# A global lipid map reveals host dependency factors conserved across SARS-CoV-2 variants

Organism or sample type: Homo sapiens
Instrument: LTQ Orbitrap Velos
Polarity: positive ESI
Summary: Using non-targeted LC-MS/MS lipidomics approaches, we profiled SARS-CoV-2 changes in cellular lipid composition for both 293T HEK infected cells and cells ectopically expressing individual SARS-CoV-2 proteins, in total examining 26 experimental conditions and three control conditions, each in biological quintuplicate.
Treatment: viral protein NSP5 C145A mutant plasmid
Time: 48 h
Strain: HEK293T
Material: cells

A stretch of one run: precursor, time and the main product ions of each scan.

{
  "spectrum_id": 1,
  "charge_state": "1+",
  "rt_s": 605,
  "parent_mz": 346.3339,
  "data": [[72.0846, 284], [81.0387, 137], [93.0333, 79], [95.1337, 249], [96.0729, 93], [98.1374, 131], [121.1034, 354], [122.1479, 80], [129.1567, 120], [135.1109, 286], [157.1541, 86], [202.2315, 114], [218.2594, 220], [250.2370, 107], [252.2958, 224], [253.2998, 237], [263.3077, 101], [271.3412, 1000], [275.2759, 139], [276.2933, 124], [289.3320, 96], [328.3702, 954]]
}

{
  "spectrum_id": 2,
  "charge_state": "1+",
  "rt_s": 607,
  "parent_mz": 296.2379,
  "data": [[295.1093, 14], [295.1391, 21], [295.2274, 147], [296.0654, 30], [296.1136, 14], [296.1466, 71], [296.1756, 10], [296.1824, 7], [296.2093, 40], [296.2379, 1000], [296.2985, 32]]
}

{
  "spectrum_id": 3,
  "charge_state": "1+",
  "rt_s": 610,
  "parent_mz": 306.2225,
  "data": [[135.1512, 126], [164.1911, 88], [182.2065, 71], [193.1834, 171], [196.2009, 279], [207.2109, 208], [208.2000, 83], [209.1631, 488], [210.2238, 254], [222.2231, 326], [234.1544, 74], [236.2078, 1000], [237.2363, 78], [248.0258, 76], [249.2959, 324], [250.2588, 638], [260.2536, 117], [263.2400, 119], [264.2169, 593], [287.3318, 112], [288.3387, 585], [302.1173, 100]]
}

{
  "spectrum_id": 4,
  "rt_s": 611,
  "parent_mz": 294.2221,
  "data": [[238.1593, 8], [252.1759, 12], [294.2222, 1000]]
}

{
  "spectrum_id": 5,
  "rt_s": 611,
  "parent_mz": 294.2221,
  "data": [[149.1939, 139], [155.0610, 77], [183.2318, 94], [191.2310, 159], [195.2329, 92], [196.2084, 242], [197.1703, 273], [209.1991, 324], [210.0993, 246], [211.2141, 174], [212.2521, 84], [221.1466, 230], [223.2233, 440], [224.2621, 327], [234.2183, 118], [235.1536, 75], [238.2005, 753], [250.2823, 72], [252.2385, 1000], [265.2809, 250], [276.3366, 298], [277.2450, 204]]
}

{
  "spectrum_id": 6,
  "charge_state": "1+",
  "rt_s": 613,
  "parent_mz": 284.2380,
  "data": [[283.1343, 18], [283.1992, 38], [283.2266, 57], [283.2640, 492], [283.3098, 7], [284.0519, 19], [284.1104, 7], [284.1447, 58], [284.2156, 34], [284.2379, 1000], [284.2667, 148], [284.2956, 155], [284.3304, 22]]
}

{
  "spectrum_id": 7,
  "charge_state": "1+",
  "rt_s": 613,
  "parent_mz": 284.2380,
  "data": [[69.0348, 31], [123.0573, 93], [135.1255, 93], [157.0875, 103], [163.1067, 98], [172.1099, 43], [200.2169, 88], [214.2166, 151], [225.2602, 32], [227.2473, 197], [228.2660, 77], [239.1748, 109], [249.2319, 91], [250.0478, 109], [252.1946, 195], [254.1042, 45], [256.1602, 108], [267.2669, 1000], [277.2257, 56]]
}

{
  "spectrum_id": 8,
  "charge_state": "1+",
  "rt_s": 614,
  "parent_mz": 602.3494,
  "data": [[425.3451, 263], [434.3704, 71], [435.3380, 62], [440.1535, 125], [473.3829, 259], [490.2411, 81], [497.2924, 97], [501.4424, 286], [515.3832, 1000], [523.3363, 188], [524.4105, 136], [542.3607, 100], [543.5984, 269], [544.4614, 649], [555.5213, 54], [556.4039, 65], [565.4639, 51], [567.5197, 56], [569.3220, 56], [583.4917, 236], [584.4966, 522], [585.4619, 205]]
}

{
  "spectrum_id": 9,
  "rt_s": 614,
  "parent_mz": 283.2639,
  "data": [[213.1638, 6], [283.2638, 1000]]
}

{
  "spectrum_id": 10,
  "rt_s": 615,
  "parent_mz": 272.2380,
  "data": [[95.1307, 178], [124.1148, 307], [136.1765, 257], [164.1860, 172], [173.1015, 214], [174.1180, 276], [187.1943, 294], [190.2238, 361], [201.8130, 485], [204.0910, 495], [210.1609, 347], [214.0909, 217], [226.9156, 193], [229.1322, 241], [230.2010, 205], [240.2662, 1000], [242.1670, 145], [245.2690, 661], [246.7208, 380], [255.3047, 727], [257.1783, 201], [264.1919, 476]]
}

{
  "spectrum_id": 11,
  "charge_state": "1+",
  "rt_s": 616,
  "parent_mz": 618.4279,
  "data": [[317.2412, 105], [332.0625, 114], [449.3479, 119], [450.2935, 108], [491.3124, 191], [516.4095, 228], [517.3948, 456], [530.5064, 129], [531.3571, 843], [533.2733, 147], [558.4470, 98], [559.4648, 312], [560.3978, 1000], [571.0709, 126], [572.4169, 211], [573.4155, 95], [583.4828, 109], [586.4180, 97], [590.2216, 93], [599.4406, 424], [600.4189, 901], [601.4249, 286]]
}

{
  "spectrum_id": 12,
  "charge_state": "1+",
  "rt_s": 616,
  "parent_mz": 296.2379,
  "data": [[295.1115, 14], [295.1326, 17], [295.2261, 114], [295.3204, 7], [296.0648, 25], [296.1126, 8], [296.1444, 65], [296.2097, 23], [296.2380, 1000], [296.2988, 27], [296.3326, 10]]
}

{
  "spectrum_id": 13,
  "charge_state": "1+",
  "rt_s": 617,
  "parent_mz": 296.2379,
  "data": [[123.0474, 59], [158.1858, 77], [159.1986, 69], [160.1349, 132], [179.1691, 74], [185.1818, 182], [197.1738, 124], [198.1308, 98], [201.1156, 47], [211.2280, 115], [212.9920, 201], [214.1020, 105], [236.0963, 187], [239.2687, 652], [249.3100, 67], [253.3044, 241], [264.1485, 68], [266.2749, 78], [267.2834, 92], [268.2728, 59], [277.3358, 570], [278.2627, 1000]]
}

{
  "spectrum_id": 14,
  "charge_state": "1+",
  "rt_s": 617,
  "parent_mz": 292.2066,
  "data": [[97.0798, 31], [177.1167, 32], [182.2274, 42], [196.0935, 456], [203.2339, 37], [207.2627, 69], [208.1303, 109], [209.1699, 32], [210.1388, 1000], [222.1770, 160], [224.2523, 212], [235.1948, 84], [236.1345, 421], [250.2336, 332], [264.2315, 118], [273.2748, 142], [274.2246, 68]]
}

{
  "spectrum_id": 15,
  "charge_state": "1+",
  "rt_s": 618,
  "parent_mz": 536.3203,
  "data": [[104.1072, 30], [105.0701, 66], [268.1703, 82], [299.1436, 36], [313.1593, 76], [314.1673, 442], [315.1748, 49], [359.2252, 1000], [536.3196, 145]]
}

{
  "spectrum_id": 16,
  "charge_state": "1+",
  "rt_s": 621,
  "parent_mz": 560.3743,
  "data": [[131.0189, 41], [137.0249, 41], [173.0778, 431], [179.0255, 56], [196.0538, 140], [255.1631, 225], [278.1956, 1000], [419.3924, 33], [478.3346, 55], [502.5056, 38], [542.4715, 110], [543.4393, 57]]
}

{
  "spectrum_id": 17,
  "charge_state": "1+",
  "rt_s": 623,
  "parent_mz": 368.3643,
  "data": [[112.0738, 180], [123.1175, 193], [191.9435, 199], [309.2810, 350], [340.2090, 235], [350.2490, 469], [350.2858, 1000], [350.3424, 651], [351.2100, 366]]
}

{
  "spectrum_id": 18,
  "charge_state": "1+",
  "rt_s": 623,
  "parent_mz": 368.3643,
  "data": [[216.1151, 50], [218.2104, 47], [228.2575, 43], [232.2259, 41], [256.1568, 85], [258.2276, 48], [272.0282, 44], [279.3100, 45], [286.3407, 51], [302.3697, 92], [312.3583, 40], [315.3925, 43], [322.3303, 98], [324.2318, 54], [325.6628, 94], [326.3858, 109], [336.3208, 66], [339.3105, 49], [340.3404, 111], [349.3562, 88], [350.3491, 1000], [351.3835, 131]]
}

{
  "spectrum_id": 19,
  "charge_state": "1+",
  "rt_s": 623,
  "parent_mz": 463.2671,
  "data": [[255.0902, 330], [263.1893, 94], [265.2042, 153], [295.2783, 66], [296.2755, 160], [333.1593, 588], [341.3552, 71], [359.2788, 198], [367.2949, 213], [385.2708, 785], [391.4188, 86], [403.3373, 121], [405.3087, 63], [417.4534, 52], [420.3382, 73], [421.3613, 57], [427.3997, 65], [434.3204, 59], [435.3578, 55], [444.4165, 319], [445.3755, 1000], [446.3513, 71]]
}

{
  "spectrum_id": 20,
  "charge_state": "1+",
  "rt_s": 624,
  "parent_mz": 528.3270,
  "data": [[131.1734, 1000], [147.1101, 133], [197.1264, 141], [209.1445, 52], [287.1623, 34], [301.1934, 598], [303.1242, 43], [329.1795, 83], [399.0805, 47], [405.2876, 106], [407.0848, 37], [433.3156, 167], [509.4718, 180], [510.4384, 121]]
}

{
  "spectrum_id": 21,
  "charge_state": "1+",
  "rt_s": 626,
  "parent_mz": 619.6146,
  "data": [[301.2118, 37], [310.2921, 1000], [319.2874, 49], [490.3616, 33], [532.4968, 45], [537.1574, 37], [541.3464, 78], [543.5255, 43], [560.7911, 39], [561.4547, 155], [573.4055, 126], [575.5020, 31], [601.4019, 444], [602.4236, 52]]
}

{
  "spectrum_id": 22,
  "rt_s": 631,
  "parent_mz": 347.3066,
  "data": [[249.1341, 50], [277.2388, 105], [283.2787, 190], [284.2794, 211], [285.2900, 1000], [291.3033, 36], [301.2495, 35], [311.3614, 34], [329.2280, 288], [330.2464, 36]]
}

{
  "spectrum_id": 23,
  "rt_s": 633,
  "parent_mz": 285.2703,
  "data": [[69.0921, 334], [81.1065, 589], [93.1282, 127], [97.1325, 548], [110.1460, 317], [111.1496, 191], [112.1518, 164], [121.0677, 360], [122.1123, 366], [123.1001, 247], [136.1436, 338], [139.1614, 119], [157.1998, 83], [164.1509, 322], [165.0254, 56], [168.1986, 65], [195.2383, 62], [196.1963, 99], [220.2602, 1000], [221.2768, 68], [267.2878, 139]]
}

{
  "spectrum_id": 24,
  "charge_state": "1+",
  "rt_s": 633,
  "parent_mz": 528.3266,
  "data": [[131.0375, 625], [147.0468, 134], [197.0848, 130], [209.0758, 122], [225.1114, 1000], [235.1216, 37], [241.2098, 36], [251.1184, 31], [301.1388, 519], [329.2170, 40], [402.3246, 37], [405.2020, 113], [433.2268, 129], [441.4616, 31], [467.2968, 41], [468.3593, 38], [470.4116, 79], [475.3568, 35], [509.4405, 482], [510.3958, 270], [511.3450, 56], [519.2718, 31]]
}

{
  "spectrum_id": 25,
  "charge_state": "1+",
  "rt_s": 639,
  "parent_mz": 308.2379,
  "data": [[129.0736, 9], [171.1196, 5], [308.2379, 1000]]
}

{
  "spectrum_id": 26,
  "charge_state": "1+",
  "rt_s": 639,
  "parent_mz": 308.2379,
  "data": [[129.1381, 624], [175.1946, 302], [176.1566, 741], [209.1270, 781], [210.2005, 405], [211.1307, 296], [222.2505, 294], [223.2567, 750], [224.2323, 322], [225.2130, 383], [234.0771, 277], [236.2924, 417], [237.1193, 1000], [238.1438, 732], [248.3134, 198], [251.2420, 799], [265.2688, 682], [266.3268, 923], [280.3524, 274], [289.2305, 667], [290.2354, 898], [291.3368, 408]]
}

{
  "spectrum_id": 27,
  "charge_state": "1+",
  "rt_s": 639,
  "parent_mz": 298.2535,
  "data": [[297.1488, 22], [297.2227, 49], [297.2451, 223], [297.3016, 14], [298.0784, 29], [298.1272, 12], [298.1601, 81], [298.1889, 7], [298.2246, 45], [298.2535, 1000], [298.3138, 16]]
}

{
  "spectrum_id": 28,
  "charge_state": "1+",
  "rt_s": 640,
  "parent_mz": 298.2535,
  "data": [[140.0614, 202], [157.1943, 64], [189.2332, 71], [197.1371, 77], [199.2308, 77], [213.2245, 172], [214.1703, 101], [227.2884, 183], [228.1132, 82], [229.2872, 70], [235.2491, 98], [241.2821, 260], [253.2775, 64], [255.1647, 282], [263.2140, 240], [266.2537, 136], [270.2698, 124], [279.2854, 813], [280.3212, 1000], [281.2824, 383], [283.2782, 63], [284.2768, 68]]
}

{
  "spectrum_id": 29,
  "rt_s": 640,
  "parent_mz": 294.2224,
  "data": [[107.0578, 43], [121.0971, 48], [180.1788, 47], [182.1417, 68], [183.2017, 42], [196.2120, 113], [197.1255, 103], [209.1440, 89], [210.1046, 698], [211.2654, 60], [220.2481, 39], [221.2193, 183], [223.1824, 174], [224.2479, 1000], [237.2510, 114], [238.1819, 612], [248.2480, 37], [252.2315, 455], [276.1810, 329], [277.2082, 240], [279.2596, 51], [288.0059, 52]]
}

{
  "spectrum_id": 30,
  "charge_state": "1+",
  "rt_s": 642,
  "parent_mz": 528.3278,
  "data": [[120.9953, 86], [131.0236, 1000], [147.0255, 46], [197.0808, 398], [207.1408, 137], [209.0804, 613], [225.1040, 794], [251.1705, 135], [287.1234, 60], [301.1371, 808], [303.2431, 60], [329.2208, 350], [405.2374, 827], [433.3369, 85], [441.4075, 73], [470.3961, 83], [481.4846, 42], [509.4252, 599], [510.4599, 399], [511.5514, 57], [518.9014, 92], [519.5279, 64]]
}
